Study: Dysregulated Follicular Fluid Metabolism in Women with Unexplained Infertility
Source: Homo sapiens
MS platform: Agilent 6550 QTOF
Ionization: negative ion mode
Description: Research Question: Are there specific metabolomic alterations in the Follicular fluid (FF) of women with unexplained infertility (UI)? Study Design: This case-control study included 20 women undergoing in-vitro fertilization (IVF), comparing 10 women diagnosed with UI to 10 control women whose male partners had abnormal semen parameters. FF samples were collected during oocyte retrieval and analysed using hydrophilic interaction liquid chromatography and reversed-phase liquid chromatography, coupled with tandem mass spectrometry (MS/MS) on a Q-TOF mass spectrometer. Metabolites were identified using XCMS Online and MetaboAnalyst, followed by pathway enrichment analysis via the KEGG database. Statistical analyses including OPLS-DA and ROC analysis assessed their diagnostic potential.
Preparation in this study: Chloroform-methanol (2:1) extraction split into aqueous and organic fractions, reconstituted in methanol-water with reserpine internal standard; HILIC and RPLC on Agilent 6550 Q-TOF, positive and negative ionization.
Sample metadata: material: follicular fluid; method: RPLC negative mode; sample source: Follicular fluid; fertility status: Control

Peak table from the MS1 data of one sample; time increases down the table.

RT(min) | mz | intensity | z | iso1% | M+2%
16.72 | 634.9955 | 4.5e3 | - | - | -
16.72 | 640.9959 | 4.5e3 | - | - | -
16.72 | 202.9881 | 4.4e3 | - | - | -
16.72 | 702.9994 | 4.4e3 | - | - | -
16.72 | 776.9979 | 4.4e3 | - | - | -
16.72 | 732.9997 | 4.4e3 | - | - | -
16.72 | 608.9971 | 4.4e3 | - | - | -
16.72 | 712.9978 | 4.4e3 | - | - | -
16.72 | 688.9988 | 4.4e3 | - | - | -
16.72 | 774.9995 | 4.3e3 | - | - | -
16.72 | 698.9969 | 4.3e3 | - | - | -
16.72 | 638.9959 | 4.3e3 | - | - | -
16.72 | 730.9971 | 4.3e3 | - | - | -
16.72 | 829.0011 | 4.3e3 | - | - | -
16.72 | 779.0012 | 4.3e3 | - | - | -
16.72 | 797.0015 | 4.3e3 | - | - | -
16.72 | 757.0001 | 4.3e3 | - | - | -
16.72 | 811.0021 | 4.2e3 | - | - | -
16.72 | 722.9992 | 4.2e3 | - | - | -
16.72 | 738.9986 | 4.2e3 | - | - | -
16.72 | 808.9993 | 4.2e3 | - | - | -
16.72 | 670.9936 | 4.2e3 | - | - | -
16.81 | 737.5210 | 2.0e4 | 1 | 37 | 37
16.81 | 153.8631 | 1.2e4 | - | - | -
16.81 | 747.5492 | 1.1e4 | 1 | 52 | -
16.81 | 174.8329 | 8.2e3 | - | - | -
16.88 | 116.9237 | 9.1e3 | - | - | -
16.88 | 134.8893 | 7.9e3 | - | - | -
16.88 | 172.8334 | 5.3e3 | - | - | -
16.98 | 530.2916 | 2.4e5 | 1 | 22 | 31
16.98 | 480.2994 | 1.7e5 | 1 | 21 | 3
16.98 | 540.3197 | 1.6e5 | 1 | 24 | 5
16.98 | 558.3189 | 7.2e4 | 1 | 24 | 27
16.98 | 554.2902 | 4.6e4 | 1 | 28 | -
16.98 | 556.2994 | 4.2e4 | 1 | 25 | -
16.98 | 568.3497 | 4.2e4 | 1 | 28 | 5
16.98 | 508.3290 | 3.4e4 | 1 | 28 | -
16.98 | 564.3184 | 3.2e4 | 1 | 26 | -
16.98 | 504.2980 | 2.9e4 | 1 | 24 | -
16.98 | 566.3325 | 2.2e4 | 1 | 32 | -
16.98 | 506.3129 | 1.9e4 | 1 | 25 | -
16.98 | 578.2890 | 1.8e4 | 1 | 30 | 60
16.98 | 185.8690 | 1.5e4 | - | - | -
16.98 | 588.3184 | 1.4e4 | 1 | 26 | -
16.98 | 528.2923 | 1.0e4 | 1 | 31 | -
16.98 | 588.2504 | 1.0e4 | 1 | 26 | 68
16.98 | 187.8659 | 8.2e3 | - | - | -
16.98 | 592.2863 | 6.6e3 | 1 | 32 | -
16.98 | 255.2247 | 5.8e3 | 1 | 23 | -
16.98 | 590.3315 | 5.4e3 | 1 | 28 | -
16.98 | 616.2761 | 5.0e3 | 1 | 26 | -
17.04 | 221.8414 | 1.0e4 | 1 | 24 | 98
17.04 | 184.8719 | 4.3e3 | - | - | -
17.45 | 142.9442 | 4.6e3 | - | - | -
17.45 | 152.9730 | 4.4e3 | - | - | -
17.48 | 180.9673 | 4.9e3 | - | - | -
17.53 | 174.9161 | 4.4e3 | - | - | -
17.57 | 156.9497 | 6.0e3 | - | - | -
17.57 | 184.9443 | 4.8e3 | - | - | -
